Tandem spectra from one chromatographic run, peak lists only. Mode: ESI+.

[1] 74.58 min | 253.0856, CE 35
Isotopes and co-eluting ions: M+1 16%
top (>50%): 103.943 150.951 152.006 236.162 | high (15-50%): 103.044 173.057 184.064 237.060

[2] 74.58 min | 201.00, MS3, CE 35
top (>50%): 142.997 171.047 | high (15-50%): 114.962 159.019 173.034

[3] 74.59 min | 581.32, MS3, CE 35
top (>50%): 563.321 | high (15-50%): 566.357 | mid (4-15%): 521.387 553.390

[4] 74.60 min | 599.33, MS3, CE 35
top (>50%): 430.268 | high (15-50%): 581.271 | mid (4-15%): 404.428 412.297 418.307 448.170 584.260

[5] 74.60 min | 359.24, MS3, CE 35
top (>50%): 129.006 131.037 173.027 201.165 225.142 267.268 | high (15-50%): 116.904 119.087 143.152 145.051 147.074 175.113 183.205 185.023 199.230 211.169 213.224 239.000

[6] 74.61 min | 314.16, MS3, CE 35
top (>50%): 229.127 | mid (4-15%): 140.010 187.061

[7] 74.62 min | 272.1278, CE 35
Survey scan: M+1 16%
top (>50%): 201.102

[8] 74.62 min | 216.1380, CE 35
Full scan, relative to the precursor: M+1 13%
top (>50%): 130.889 | mid (4-15%): 85.980

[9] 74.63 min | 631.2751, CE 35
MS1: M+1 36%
top (>50%): 581.294 599.280 613.043 | mid (4-15%): 416.396 432.281 434.256

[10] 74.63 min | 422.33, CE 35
top (>50%): 219.140 243.219 261.188 404.396 405.322 | high (15-50%): 147.143 159.031 187.021 214.884 217.254 233.248 267.288 355.150 360.426 363.186 375.356 387.046 403.291

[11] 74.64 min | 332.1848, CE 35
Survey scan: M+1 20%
top (>50%): 314.285 | high (15-50%): 135.064 229.029 | mid (4-15%): 247.115

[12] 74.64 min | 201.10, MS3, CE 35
top (>50%): 142.967 170.919 173.035 | high (15-50%): 115.044 159.033

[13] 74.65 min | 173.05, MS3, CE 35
top (>50%): 142.959 | high (15-50%): 115.057

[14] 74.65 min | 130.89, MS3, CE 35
top (>50%): 102.977

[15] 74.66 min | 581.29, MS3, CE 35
top (>50%): 563.413 | mid (4-15%): 521.382 537.588 566.480

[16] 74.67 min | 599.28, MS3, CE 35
top (>50%): 430.315 | high (15-50%): 412.260 581.219 | mid (4-15%): 404.187 584.509

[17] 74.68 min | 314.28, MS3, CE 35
top (>50%): 229.082 | mid (4-15%): 231.101 255.628

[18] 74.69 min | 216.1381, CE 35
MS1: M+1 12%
top (>50%): 130.925 | high (15-50%): 86.007 | mid (4-15%): 198.092

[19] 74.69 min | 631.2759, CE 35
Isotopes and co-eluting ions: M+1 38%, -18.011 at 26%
top (>50%): 581.312 599.254 613.057 | high (15-50%): 434.332 | mid (4-15%): 416.386 432.268

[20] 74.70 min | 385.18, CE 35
top (>50%): 272.159 | mid (4-15%): 167.124 231.056 353.240 367.037

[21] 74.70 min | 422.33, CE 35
top (>50%): 261.212 363.277 404.723 | high (15-50%): 157.999 163.171 203.020 219.272 269.244 306.979 329.118 337.176 362.352 386.847 391.098 407.696 | mid (4-15%): 205.088 267.188 300.278

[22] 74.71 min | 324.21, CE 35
top (>50%): 268.221

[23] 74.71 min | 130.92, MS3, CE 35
top (>50%): 102.914

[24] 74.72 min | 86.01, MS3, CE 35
top (>50%): 72.607

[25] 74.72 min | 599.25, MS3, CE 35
top (>50%): 430.315 | high (15-50%): 412.307 | mid (4-15%): 386.297 402.344 403.754 404.559 418.364 581.283 582.453 584.361

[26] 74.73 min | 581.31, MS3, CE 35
top (>50%): 563.302 | mid (4-15%): 553.200 566.443

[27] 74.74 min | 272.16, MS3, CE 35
top (>50%): 201.059

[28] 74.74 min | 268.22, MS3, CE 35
top (>50%): 212.062 | mid (4-15%): 252.181

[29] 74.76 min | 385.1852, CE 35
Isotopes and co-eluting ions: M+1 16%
top (>50%): 272.109 | mid (4-15%): 353.194 367.269

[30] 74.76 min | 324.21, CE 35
top (>50%): 268.171

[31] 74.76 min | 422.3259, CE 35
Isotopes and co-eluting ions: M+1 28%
top (>50%): 363.340 404.325 | high (15-50%): 148.930 173.112 219.280 233.273 243.229 261.297 337.175 355.154 387.152 391.239 405.049 407.448 | mid (4-15%): 305.723 362.136 372.451 402.377

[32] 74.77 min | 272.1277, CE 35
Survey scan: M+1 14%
top (>50%): 202.003 | high (15-50%): 201.038

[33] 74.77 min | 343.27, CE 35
top (>50%): 325.269

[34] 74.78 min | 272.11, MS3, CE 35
top (>50%): 200.981 | mid (4-15%): 173.068

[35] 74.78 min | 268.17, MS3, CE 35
top (>50%): 212.030 | mid (4-15%): 252.164

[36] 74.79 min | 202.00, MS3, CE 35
top (>50%): 172.087 174.044 | high (15-50%): 144.065 160.037 | mid (4-15%): 114.916 116.042 142.883 171.297

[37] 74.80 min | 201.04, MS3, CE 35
top (>50%): 143.009 171.104 | high (15-50%): 159.109 173.021 | mid (4-15%): 144.125

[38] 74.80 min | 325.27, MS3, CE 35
top (>50%): 307.256 | high (15-50%): 247.322 | mid (4-15%): 95.183 123.059 143.069 144.889 146.970 151.097 157.048 165.095 169.152 182.829 184.847 211.253 225.155 229.153 283.294 297.513

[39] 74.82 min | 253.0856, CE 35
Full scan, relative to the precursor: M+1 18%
top (>50%): 151.026 | high (15-50%): 235.238 238.025 | mid (4-15%): 129.012 141.985 151.947 193.003 197.170 210.893 216.917 225.282

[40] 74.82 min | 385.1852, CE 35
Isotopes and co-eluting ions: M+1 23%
top (>50%): 272.172 | mid (4-15%): 367.418

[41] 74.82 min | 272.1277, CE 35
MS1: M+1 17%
top (>50%): 202.029 | high (15-50%): 201.040 | mid (4-15%): 204.034

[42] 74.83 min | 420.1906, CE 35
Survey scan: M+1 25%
top (>50%): 402.254 | high (15-50%): 405.309 | mid (4-15%): 360.410

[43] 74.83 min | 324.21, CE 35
top (>50%): 268.141

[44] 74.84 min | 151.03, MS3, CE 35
top (>50%): 139.692

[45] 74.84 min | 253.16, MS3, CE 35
top (>50%): 151.071

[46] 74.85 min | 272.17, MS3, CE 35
top (>50%): 201.061 | mid (4-15%): 135.035

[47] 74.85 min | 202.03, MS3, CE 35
top (>50%): 172.066 173.930 | high (15-50%): 143.149 143.945 | mid (4-15%): 115.996 135.970 160.013

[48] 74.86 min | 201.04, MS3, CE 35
top (>50%): 142.929 170.887 173.013 | high (15-50%): 159.101 | mid (4-15%): 114.971 144.868

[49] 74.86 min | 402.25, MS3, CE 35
top (>50%): 360.292 387.281 | mid (4-15%): 374.232

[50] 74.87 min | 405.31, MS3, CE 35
top (>50%): 387.222 | high (15-50%): 377.369 390.215 | mid (4-15%): 359.299

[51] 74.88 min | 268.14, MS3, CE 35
top (>50%): 212.052 | mid (4-15%): 252.113

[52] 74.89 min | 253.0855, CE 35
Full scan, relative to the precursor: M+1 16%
top (>50%): 151.041 | high (15-50%): 225.048 235.242 | mid (4-15%): 104.951 211.181 217.136 234.234 238.117 239.088

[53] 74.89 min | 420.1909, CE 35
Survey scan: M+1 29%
top (>50%): 402.197 | high (15-50%): 405.206 | mid (4-15%): 360.331

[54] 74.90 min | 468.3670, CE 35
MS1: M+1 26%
top (>50%): 144.918 247.262 271.233 450.334 | high (15-50%): 164.832 177.157 191.137 204.891 256.901 261.261 265.135 289.242 293.115 315.201 391.360 436.687 451.417 458.840

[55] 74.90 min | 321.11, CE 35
top (>50%): 160.988 | high (15-50%): 149.056 263.164 291.141 | mid (4-15%): 131.028 135.052 199.090 303.214 306.175

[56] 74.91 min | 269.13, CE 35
top (>50%): 224.173 241.092 | high (15-50%): 226.190 251.131 252.123 254.205 | mid (4-15%): 171.945 213.249 237.178

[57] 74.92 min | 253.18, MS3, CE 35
top (>50%): 151.044 238.129 | high (15-50%): 136.688 | mid (4-15%): 220.330

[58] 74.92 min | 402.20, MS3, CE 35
top (>50%): 360.225 387.322 | mid (4-15%): 374.333

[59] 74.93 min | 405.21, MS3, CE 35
top (>50%): 387.340 390.268 | mid (4-15%): 359.288 372.315 377.273 386.251

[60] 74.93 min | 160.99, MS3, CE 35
top (>50%): 130.900

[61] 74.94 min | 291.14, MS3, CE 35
top (>50%): 261.069 263.207 | high (15-50%): 233.122 243.283 | mid (4-15%): 197.061 205.175 212.981 273.082 286.293

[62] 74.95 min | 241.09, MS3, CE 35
top (>50%): 224.152 226.128 | high (15-50%): 213.245 | mid (4-15%): 196.109 198.162 200.132 223.493

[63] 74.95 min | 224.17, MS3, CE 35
top (>50%): 196.088 209.165 | high (15-50%): 206.161 | mid (4-15%): 155.127 166.117 178.932 181.162 207.262

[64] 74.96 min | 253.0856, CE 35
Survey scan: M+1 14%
top (>50%): 150.963 | high (15-50%): 128.860 224.783 235.165 238.224 | mid (4-15%): 108.908 123.022 151.873 161.062 191.136 193.211 195.084 196.900 211.201 217.017 239.290

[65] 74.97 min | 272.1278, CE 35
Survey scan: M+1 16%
top (>50%): 201.000 | mid (4-15%): 135.047

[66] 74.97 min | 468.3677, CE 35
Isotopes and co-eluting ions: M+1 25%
top (>50%): 163.168 265.297 355.389 450.184 | high (15-50%): 145.144 182.972 229.149 307.349 315.319 377.327 434.393 452.824 | mid (4-15%): 188.899 215.159 372.368 379.220 433.397 441.148

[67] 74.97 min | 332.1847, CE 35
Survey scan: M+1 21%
top (>50%): 314.183 | mid (4-15%): 111.998 128.033 187.009 192.062 229.148

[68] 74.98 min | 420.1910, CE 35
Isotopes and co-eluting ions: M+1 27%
top (>50%): 402.202 | high (15-50%): 405.250 | mid (4-15%): 360.178

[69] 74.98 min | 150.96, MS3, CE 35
top (>50%): 123.106

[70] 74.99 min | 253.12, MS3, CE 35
top (>50%): 150.512

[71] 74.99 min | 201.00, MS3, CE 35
top (>50%): 143.027 171.051 172.971 | high (15-50%): 115.011 158.957

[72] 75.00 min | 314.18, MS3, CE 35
top (>50%): 187.090 229.107 | high (15-50%): 111.890 128.059 192.149 | mid (4-15%): 174.999 184.972 201.170 213.252 231.128 283.205 296.368

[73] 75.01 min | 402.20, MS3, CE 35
top (>50%): 360.212 387.237 | mid (4-15%): 374.249

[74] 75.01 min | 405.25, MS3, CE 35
top (>50%): 387.337 390.253 | high (15-50%): 359.201 377.384 386.319 | mid (4-15%): 344.091 345.094 346.294 372.308

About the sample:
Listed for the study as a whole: food metagenome, blank sample
Acquired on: LTQ-FT (Thermo Fisher Scientific)
Run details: food: Pork sausage Vienna; organism: food metagenome
Study: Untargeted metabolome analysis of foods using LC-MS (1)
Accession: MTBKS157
